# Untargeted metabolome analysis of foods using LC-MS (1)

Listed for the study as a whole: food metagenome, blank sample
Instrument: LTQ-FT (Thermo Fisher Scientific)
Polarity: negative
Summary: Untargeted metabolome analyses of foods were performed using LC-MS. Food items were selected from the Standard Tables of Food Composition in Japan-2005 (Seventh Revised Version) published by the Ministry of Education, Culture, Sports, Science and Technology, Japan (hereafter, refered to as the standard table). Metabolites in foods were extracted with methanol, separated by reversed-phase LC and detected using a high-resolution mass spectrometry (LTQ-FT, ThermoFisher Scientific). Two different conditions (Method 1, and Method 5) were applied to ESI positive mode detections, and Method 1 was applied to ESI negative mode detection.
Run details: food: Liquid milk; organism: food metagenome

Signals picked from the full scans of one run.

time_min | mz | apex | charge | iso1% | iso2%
45.35 | 909.966 | 5.0e3 | 2 | 115 | -
45.35 | 613.833 | 3.6e3 | - | - | -
45.35 | 690.560 | 3.4e3 | - | - | -
45.35 | 552.450 | 2.0e3 | - | - | -
45.39 | 1325.564 | 4.5e3 | 2 | 155 | -
45.39 | 1319.067 | 2.8e3 | 1 | 97 | -
45.39 | 1356.555 | 2.1e3 | 2 | 123 | -
45.42 | 1308.518 | 1.1e4 | - | - | -
45.42 | 690.543 | 7.6e3 | - | - | -
45.42 | 613.818 | 7.4e3 | - | - | -
45.42 | 517.715 | 6.8e3 | - | - | -
45.42 | 964.815 | 6.7e3 | - | - | -
45.42 | 562.948 | 6.6e3 | - | - | -
45.42 | 519.208 | 6.6e3 | 1 | 28 | -
45.42 | 614.735 | 6.5e3 | - | - | -
45.42 | 562.069 | 6.5e3 | - | - | -
45.42 | 1334.533 | 6.0e3 | 2 | 120 | -
45.42 | 1309.021 | 5.8e3 | - | - | -
45.42 | 750.198 | 5.5e3 | - | - | -
45.42 | 967.408 | 5.4e3 | - | - | -
45.42 | 516.972 | 5.3e3 | - | - | -
45.42 | 552.438 | 5.0e3 | - | - | -
45.42 | 612.643 | 4.9e3 | - | - | -
45.42 | 747.085 | 4.9e3 | - | - | -
45.42 | 677.015 | 4.7e3 | - | - | -
45.42 | 560.320 | 4.5e3 | - | - | -
45.42 | 561.193 | 4.4e3 | - | - | -
45.42 | 424.954 | 4.4e3 | - | - | -
45.42 | 748.638 | 4.1e3 | - | - | -
45.42 | 675.744 | 4.0e3 | - | - | -
45.42 | 673.218 | 3.8e3 | - | - | -
45.42 | 610.565 | 3.5e3 | - | - | -
45.42 | 518.461 | 3.4e3 | 2 | 32 | -
45.42 | 481.132 | 3.2e3 | - | - | -
45.42 | 847.057 | 3.2e3 | - | - | -
45.42 | 460.366 | 3.1e3 | - | - | -
45.42 | 518.834 | 2.9e3 | - | - | -
45.42 | 613.687 | 2.8e3 | - | - | -
45.42 | 1339.070 | 2.8e3 | 2 | 129 | -
45.42 | 502.217 | 2.8e3 | - | - | -
45.42 | 479.850 | 2.7e3 | - | - | -
45.42 | 839.160 | 2.7e3 | - | - | -
45.42 | 483.717 | 2.7e3 | - | - | -
45.42 | 1122.350 | 2.6e3 | - | - | -
45.42 | 559.449 | 2.5e3 | - | - | -
45.42 | 480.490 | 2.4e3 | - | - | -
45.42 | 615.786 | 2.4e3 | - | - | -
45.42 | 560.756 | 2.3e3 | - | - | -
45.42 | 966.110 | 2.3e3 | - | - | -
45.42 | 518.088 | 2.3e3 | - | - | -
45.42 | 1125.859 | 2.3e3 | - | - | -
45.42 | 483.069 | 2.2e3 | - | - | -
45.42 | 561.631 | 2.2e3 | - | - | -
45.42 | 845.068 | 2.2e3 | - | - | -
45.42 | 450.502 | 2.0e3 | - | - | -
45.42 | 519.583 | 2.0e3 | 2 | 67 | -
45.42 | 562.508 | 2.0e3 | - | - | -
45.42 | 840.139 | 2.0e3 | - | - | -
45.42 | 481.775 | 2.0e3 | - | - | -
45.42 | 745.538 | 1.8e3 | - | - | -
45.42 | 1319.556 | 1.8e3 | 2 | 152 | -
45.47 | 1415.605 | 1.6e4 | 2 | 160 | -
45.47 | 690.524 | 8.0e3 | - | - | -
45.47 | 613.802 | 7.9e3 | - | - | -
45.47 | 843.090 | 7.1e3 | - | - | -
45.47 | 962.237 | 6.4e3 | - | - | -
45.47 | 789.166 | 5.9e3 | - | - | -
45.47 | 552.423 | 5.0e3 | - | - | -
45.47 | 959.672 | 4.6e3 | - | - | -
45.47 | 563.829 | 4.6e3 | - | - | -
45.47 | 1120.603 | 4.4e3 | - | - | -
45.47 | 394.592 | 3.9e3 | - | - | -
45.47 | 424.944 | 3.8e3 | - | - | -
45.47 | 1124.102 | 3.4e3 | - | - | -
45.47 | 460.356 | 3.3e3 | - | - | -
45.47 | 846.061 | 3.3e3 | - | - | -
45.47 | 1127.622 | 3.0e3 | - | - | -
45.47 | 502.205 | 2.8e3 | - | - | -
45.47 | 1104.812 | 2.8e3 | - | - | -
45.47 | 520.710 | 2.6e3 | - | - | -
45.47 | 671.961 | 2.2e3 | - | - | -
45.47 | 368.286 | 2.2e3 | - | - | -
45.47 | 394.586 | 2.2e3 | - | - | -
45.47 | 1366.161 | 2.1e3 | 2 | 133 | -
45.47 | 751.764 | 2.0e3 | - | - | -
45.47 | 519.958 | 1.9e3 | - | - | -
45.47 | 1129.391 | 1.9e3 | - | - | -
45.47 | 482.098 | 1.8e3 | - | - | -
45.47 | 750.980 | 1.8e3 | - | - | -
45.51 | 1149.653 | 4.7e3 | 1 | 59 | 19
45.51 | 898.455 | 2.3e3 | 3 | 112 | -
45.51 | 1367.662 | 1.8e3 | - | - | -
45.56 | 1195.654 | 9.7e3 | 1 | 68 | 22
45.56 | 690.497 | 4.7e3 | - | - | -
45.56 | 613.776 | 4.5e3 | - | - | -
45.56 | 789.139 | 3.3e3 | - | - | -
45.56 | 552.400 | 3.1e3 | - | - | -
45.56 | 394.577 | 2.2e3 | - | - | -
45.61 | 932.512 | 2.6e3 | - | - | -
45.61 | 1380.941 | 2.4e3 | - | - | -
